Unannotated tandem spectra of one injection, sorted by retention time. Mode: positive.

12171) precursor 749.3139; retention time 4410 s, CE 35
# mz	rel. int.
747.1267	64
731.8260	193
731.0837	798
719.3944	168
717.6252	141
712.7987	72
705.6918	68
703.1024	30
689.0349	78
651.5429	111
613.1788	60
611.8301	108
606.6129	41
595.3065	59
588.7698	152
572.2119	119
493.2333	54
478.3436	1000
475.0629	66
461.5616	100
441.2714	25
437.1172	89
435.2812	184
424.8390	54
415.7245	80
400.1522	96
388.0826	50
329.3500	67

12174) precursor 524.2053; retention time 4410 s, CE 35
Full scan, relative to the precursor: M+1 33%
# mz	rel. int.
517.8472	189
509.1703	301
507.5149	462
506.4544	166
482.8174	70
481.9543	70
467.3721	138
466.1299	91
463.2926	156
451.2288	43
435.2291	70
412.1640	130
410.1505	502
399.8468	137
398.2927	375
369.1875	42
368.3869	65
367.3856	146
327.1859	141
323.8983	64
309.3077	113
285.0661	121
273.2158	1000
272.2653	777
253.0934	288
229.0268	51
227.1149	138
201.2278	599

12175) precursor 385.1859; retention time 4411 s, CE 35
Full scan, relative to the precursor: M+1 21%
# mz	rel. int.
371.2654	55
368.3099	65
273.1558	1000
272.0868	337

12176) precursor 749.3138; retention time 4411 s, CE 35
# mz	rel. int.
732.4196	174
730.6312	266
713.2885	218
703.3178	417
700.2217	151
685.3783	127
676.3821	340
672.8845	143
666.2460	590
651.5680	165
636.4659	121
591.0994	43
546.4098	229
543.3489	71
511.4308	170
510.4896	112
507.7925	47
497.3614	284
493.3759	926
478.3438	1000
477.7339	391
439.1411	47
402.1317	246
390.2813	67
389.4063	75
317.1991	101
272.0817	74

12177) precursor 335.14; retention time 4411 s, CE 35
# mz	rel. int.
326.8481	202
320.2369	193
317.2186	1000
307.3746	230
301.9814	47
293.7878	52
288.8087	324
288.0014	160
278.2468	81
277.0941	107
275.1960	145
271.7360	56
260.8524	148
247.1401	152
222.1116	322
221.0921	102
189.2232	69
185.0468	80
179.9423	47
165.1427	20
160.0902	58

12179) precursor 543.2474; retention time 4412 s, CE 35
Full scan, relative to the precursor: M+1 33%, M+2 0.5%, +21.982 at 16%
# mz	rel. int.
272.2343	1000
200.9912	55

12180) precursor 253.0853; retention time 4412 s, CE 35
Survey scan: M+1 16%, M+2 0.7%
# mz	rel. int.
251.0322	31
239.1859	51
238.0582	159
225.0325	53
197.0116	87
186.0252	51
185.1927	36
181.8485	65
167.1234	22
151.9894	229
150.9434	1000
129.9165	21
128.9874	83
77.0909	26

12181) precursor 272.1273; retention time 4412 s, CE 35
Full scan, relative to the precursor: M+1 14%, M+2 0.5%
# mz	rel. int.
202.1148	1000
201.0433	572
174.1371	22
135.9962	40
134.9855	39

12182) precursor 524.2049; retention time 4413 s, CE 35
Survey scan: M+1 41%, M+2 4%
# mz	rel. int.
515.3068	127
511.3780	73
510.0364	67
507.4678	403
506.6656	804
496.3003	102
494.3830	220
491.8154	188
484.8588	165
481.3154	155
465.2410	188
462.5366	75
453.7430	99
449.7186	192
414.4081	62
409.2230	273
399.1290	353
393.3651	110
387.3293	212
376.3221	70
367.6920	106
352.3298	139
351.1412	63
325.0770	65
310.0611	91
273.1394	565
272.2444	1000
201.9997	106

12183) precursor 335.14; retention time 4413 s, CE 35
# mz	rel. int.
320.0881	196
317.3051	1000
306.7764	78
290.8881	148
277.2716	154
254.0914	69
235.0865	178
155.1273	69

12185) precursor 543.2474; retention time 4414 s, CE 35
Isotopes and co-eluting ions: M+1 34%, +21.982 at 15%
# mz	rel. int.
272.1227	1000
201.0108	67

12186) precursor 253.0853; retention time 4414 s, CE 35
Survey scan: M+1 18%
# mz	rel. int.
239.0431	106
238.1335	368
235.0384	36
225.1356	151
210.8324	98
196.9882	68
185.1648	50
178.9198	25
167.0319	45
152.1003	188
151.0273	1000
130.1326	74
129.0199	28
102.9750	40

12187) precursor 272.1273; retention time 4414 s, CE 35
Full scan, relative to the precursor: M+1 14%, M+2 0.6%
# mz	rel. int.
204.0912	28
201.9810	1000
201.0531	486
135.9923	27
135.0369	33

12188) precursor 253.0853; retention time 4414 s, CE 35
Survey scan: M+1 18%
# mz	rel. int.
239.1221	69
238.0692	159
236.0364	33
225.1892	202
197.1644	38
185.1083	60
167.0970	65
151.9903	251
150.9975	1000
128.9764	83

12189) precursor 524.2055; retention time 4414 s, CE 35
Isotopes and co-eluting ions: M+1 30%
# mz	rel. int.
515.6536	104
507.3253	565
506.2841	136
489.2203	231
486.4116	30
484.5485	48
483.4541	37
481.7458	27
480.3871	118
479.2728	51
469.2166	49
464.1453	91
459.0178	48
452.1220	53
427.1373	56
425.4272	55
411.2119	69
401.2663	73
394.9077	214
379.3482	28
372.9065	58
339.1042	48
318.2742	60
313.8841	86
295.0574	118
273.0702	1000
271.9987	932
184.2260	93

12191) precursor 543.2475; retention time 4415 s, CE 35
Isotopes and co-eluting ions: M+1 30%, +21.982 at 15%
# mz	rel. int.
272.1300	1000
201.0583	64

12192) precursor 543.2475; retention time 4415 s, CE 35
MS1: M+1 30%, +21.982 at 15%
# mz	rel. int.
534.5624	52
526.6386	39
525.4720	28
427.8882	55
417.3877	129
409.3387	31
389.2861	23
364.2863	24
345.4164	29
273.2090	185
272.1256	1000
201.1378	76

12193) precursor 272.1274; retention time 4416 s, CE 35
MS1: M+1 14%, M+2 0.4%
# mz	rel. int.
204.1086	35
202.0321	1000
201.0774	535
174.0734	23
136.0183	36
134.9515	26

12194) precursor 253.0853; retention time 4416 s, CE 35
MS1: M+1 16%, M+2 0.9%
# mz	rel. int.
239.0383	82
238.1019	106
226.0463	50
225.2216	148
208.0213	37
196.9640	70
185.9785	44
178.9010	48
168.8324	39
152.0682	299
150.9885	1000

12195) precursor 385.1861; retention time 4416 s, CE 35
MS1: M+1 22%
# mz	rel. int.
371.3067	21
367.1821	33
272.1541	1000

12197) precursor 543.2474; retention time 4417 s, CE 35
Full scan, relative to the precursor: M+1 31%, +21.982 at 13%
# mz	rel. int.
526.3610	54
525.3838	27
472.3242	33
418.4185	28
361.3839	23
273.1896	479
272.1304	1000
201.0614	52
183.1537	20

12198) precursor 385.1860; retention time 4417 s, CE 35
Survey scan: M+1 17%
# mz	rel. int.
367.2848	31
272.1277	1000

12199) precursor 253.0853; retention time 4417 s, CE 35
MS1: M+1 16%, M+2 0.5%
# mz	rel. int.
239.1013	54
238.0922	209
236.0961	61
226.2289	41
225.1543	53
211.0251	48
197.0497	46
185.0802	54
151.9109	105
150.9571	1000
129.0124	62
106.8559	31

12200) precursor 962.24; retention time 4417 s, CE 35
# mz	rel. int.
945.2498	315
944.5217	1000
943.5925	342
919.9799	751
864.3240	176
854.6548	375
847.5455	136
826.1293	520
799.0499	273
748.3718	121
747.6112	270
727.8454	113
626.9053	427
614.4688	634
586.0978	113
520.0779	384
517.1868	125
502.4456	392
346.1578	152

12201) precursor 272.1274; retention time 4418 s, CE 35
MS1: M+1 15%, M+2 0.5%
# mz	rel. int.
204.9993	38
203.0294	1000
202.0089	462
201.0709	81
175.0512	25
137.0040	39
136.0292	33
135.0033	25

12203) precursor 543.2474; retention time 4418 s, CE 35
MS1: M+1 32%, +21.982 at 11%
# mz	rel. int.
534.5714	146
526.0496	94
525.0040	76
499.1137	30
494.5325	26
489.9257	21
485.3386	77
465.0297	33
443.8526	87
432.3132	67
420.4689	29
418.1365	49
417.3170	54
293.2126	34
273.2216	458
272.2622	1000
202.1761	52
201.1569	28

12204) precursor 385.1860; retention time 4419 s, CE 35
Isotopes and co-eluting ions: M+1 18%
# mz	rel. int.
371.2584	37
367.0040	64
272.1425	1000

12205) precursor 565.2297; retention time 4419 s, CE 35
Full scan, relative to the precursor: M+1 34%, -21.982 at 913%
# mz	rel. int.
294.1424	1000

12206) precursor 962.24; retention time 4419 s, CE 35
# mz	rel. int.
607.7709	1000
468.7783	974

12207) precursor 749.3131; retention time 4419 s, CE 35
# mz	rel. int.
745.0283	219
737.1736	1000
734.5955	154
732.1653	625
731.0377	487
711.5771	310
706.5102	169
703.2068	358
686.0395	129
677.7194	225
645.4024	283
629.3746	274
616.7159	175
602.4941	197
596.4662	395
591.1912	340
573.6442	206
511.2971	164
493.1881	194
487.5844	199
478.3241	768
437.2454	242
419.2961	160
350.0007	261
313.7160	195
310.0380	179
275.1602	154
271.0630	115

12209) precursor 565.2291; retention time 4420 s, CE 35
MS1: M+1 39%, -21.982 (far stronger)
# mz	rel. int.
294.1922	1000

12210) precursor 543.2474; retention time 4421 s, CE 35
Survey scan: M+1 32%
# mz	rel. int.
536.5793	41
529.3369	26
527.4057	142
514.0477	22
513.0971	40
487.3837	21
401.1860	29
383.2648	30
375.1075	26
355.2563	39
341.9248	34
313.0293	28
293.1335	38
292.1556	33
274.2126	799
273.1090	1000
272.1432	985
202.0536	21
201.1217	40

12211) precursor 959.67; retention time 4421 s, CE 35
# mz	rel. int.
941.6718	297
902.6234	856
899.2721	1000
893.5612	194
885.7199	252
673.2184	257
623.4725	127
582.7827	390
536.2639	561
494.2831	527
328.3469	550

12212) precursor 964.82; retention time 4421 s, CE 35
# mz	rel. int.
931.8984	1000
889.2772	817
813.9971	491
740.2928	168
601.1617	219
382.1269	88

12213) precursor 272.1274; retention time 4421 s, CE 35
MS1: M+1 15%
# mz	rel. int.
205.1050	35
203.0860	1000
201.9963	440
201.0412	124
135.0431	32

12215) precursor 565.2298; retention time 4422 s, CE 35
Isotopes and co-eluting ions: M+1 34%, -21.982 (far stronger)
# mz	rel. int.
547.5320	24
294.2052	1000

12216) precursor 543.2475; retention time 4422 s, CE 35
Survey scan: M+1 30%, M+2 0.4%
# mz	rel. int.
527.5067	112
513.4827	48
484.6819	320
483.3950	58
392.3433	68
274.3077	1000
273.1919	913
272.0618	357
201.1904	353
174.0219	272

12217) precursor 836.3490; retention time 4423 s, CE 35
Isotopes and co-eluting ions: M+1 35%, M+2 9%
# mz	rel. int.
818.4642	253
817.4796	1000
808.6725	63
800.6989	28
800.0920	150
789.7312	30
781.4499	41
775.9301	84
709.6437	22
700.2774	82
698.0618	23
682.4650	126
665.2319	31
630.6022	26
618.2057	53
613.2862	29
599.3942	84
597.7416	57
597.1209	72
587.4683	70
546.6755	93
387.4248	154
359.2697	37
271.0934	21

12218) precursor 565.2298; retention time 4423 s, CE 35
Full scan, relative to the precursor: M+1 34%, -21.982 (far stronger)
# mz	rel. int.
548.5416	22
534.5691	23
533.3411	28
492.7959	34
295.1429	380
294.0903	1000

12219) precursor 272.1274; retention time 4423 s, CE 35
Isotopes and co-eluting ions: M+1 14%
# mz	rel. int.
205.0982	27
203.0256	1000
202.0222	452
201.0155	78
136.0023	28
135.0373	46

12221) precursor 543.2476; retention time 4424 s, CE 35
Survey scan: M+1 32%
# mz	rel. int.
535.8596	39
527.6801	25
526.8077	70
518.1331	50
512.6885	26
509.1130	39
499.4142	29
493.3374	62
486.4420	24
460.3011	37
453.3463	30
435.3470	40
431.7670	48
388.3818	28
372.7620	26
274.1290	376
273.2474	1000
272.1190	563
244.2522	27
227.0553	23
202.0388	69
158.8494	30

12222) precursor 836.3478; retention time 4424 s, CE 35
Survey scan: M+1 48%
# mz	rel. int.
819.4780	70
818.6240	417
817.5259	1000
805.4894	91
793.2021	34
761.2557	69
737.7567	66
695.7634	44
691.6339	41
690.1158	25
683.6228	32
681.7397	46
649.4763	52
646.3931	28
613.6459	91
600.6205	30
587.5638	82
584.1550	51
575.4879	48
487.4827	20
458.3951	26
445.4481	24
363.2131	35

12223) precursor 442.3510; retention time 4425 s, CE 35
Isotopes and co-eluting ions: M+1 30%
# mz	rel. int.
433.0553	174
427.0791	48
425.0847	99
424.4324	318
397.3855	85
396.1953	141
387.0484	55
383.3432	338
382.4716	63
367.9475	151
365.2064	64
329.0894	116
312.9242	86
305.0515	49
295.1234	61
291.1229	106
281.1451	67
263.2265	208
245.2650	365
239.1609	1000
221.1655	222
203.7978	183
189.0808	77
181.0581	78
179.0966	71
174.9478	80
146.9979	53
144.9850	279

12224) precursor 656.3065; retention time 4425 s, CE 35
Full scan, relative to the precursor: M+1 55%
# mz	rel. int.
640.1326	317
639.5256	435
638.9109	1000
628.4149	65
625.4263	539
619.0848	95
615.0074	111
613.4246	135
607.5843	170
583.2036	50
569.9744	175
559.3739	172
544.4453	149
536.4921	69
521.3464	321
509.3036	79
489.1582	68
473.4050	59
455.5449	88
419.2280	141
371.0027	178
323.2874	50
321.0156	178
311.0351	299
278.8729	224
246.1198	171

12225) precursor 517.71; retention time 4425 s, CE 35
# mz	rel. int.
508.3106	119
500.1297	466
499.1150	817
486.4900	95
485.3521	410
482.0456	209
480.8143	190
473.1348	250
472.2248	90
471.2542	99
463.6874	199
459.7418	328
456.7168	160
446.4056	195
430.1671	170
419.3544	164
416.4901	682
415.8270	1000
405.2112	292
404.3397	130
394.1805	113
386.1412	120
374.2343	134
371.4296	233
363.1578	137
313.3250	142
306.1675	124
269.3159	150

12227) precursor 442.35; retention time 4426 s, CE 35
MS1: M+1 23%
# mz	rel. int.
433.7697	94
427.2116	173
425.0643	190
424.2756	234
415.2646	53
411.0540	94
407.3516	71
398.0470	43
397.0453	39
396.2623	96
393.3441	51
383.0343	163
369.1875	65
361.1545	41
329.2875	79
328.1816	56
283.2409	73
281.1904	63
263.2996	341
249.0637	46
245.3027	273
238.9768	1000
221.8810	217
220.8727	260
178.9041	89
164.8958	122
156.8827	162
145.1490	68

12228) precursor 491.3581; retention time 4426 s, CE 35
# mz	rel. int.
479.3658	44
477.1076	23
474.7873	42
473.4472	1000
472.6833	54
460.3141	23
455.5469	135
454.0319	56
453.2392	35
447.7495	40
445.4330	474
421.4727	24
418.9875	22
418.3434	68
378.2787	29
375.3912	23
367.1037	35
343.0728	41
329.2657	25
321.0985	24
314.2128	25
255.2210	33
227.1367	53
210.1407	33
208.8039	34
192.0491	26
181.0837	31
156.0716	411

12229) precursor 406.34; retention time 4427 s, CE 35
# mz	rel. int.
388.4104	36
362.4273	101
361.3887	27
360.4296	1000
345.4204	42
333.3691	95

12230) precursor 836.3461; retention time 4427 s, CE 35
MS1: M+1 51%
# mz	rel. int.
821.9130	38
818.6468	116
817.6129	1000
759.7714	144
755.5792	24
749.7542	52
746.4683	45
734.5710	26
695.3087	70
693.7424	58
691.5728	89
682.3723	160
681.2379	44
680.4859	40
678.3935	87
651.8760	21
614.3080	55
600.0359	32
599.2917	32
597.2175	35
587.2709	55
585.4554	186
548.8632	38
476.4226	62
376.8311	27
309.3294	33

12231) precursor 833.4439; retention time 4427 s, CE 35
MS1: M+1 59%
# mz	rel. int.
815.4962	1000
797.3472	27
680.6401	54
679.6441	37
597.4620	73
596.2458	31
585.4041	72

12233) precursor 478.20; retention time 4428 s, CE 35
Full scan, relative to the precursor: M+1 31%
# mz	rel. int.
461.2845	23
460.2520	1000
450.3148	238
446.3441	124
297.1604	71

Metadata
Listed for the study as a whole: food metagenome, blank sample
Acquired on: LTQ-FT (Thermo Fisher Scientific)
Sample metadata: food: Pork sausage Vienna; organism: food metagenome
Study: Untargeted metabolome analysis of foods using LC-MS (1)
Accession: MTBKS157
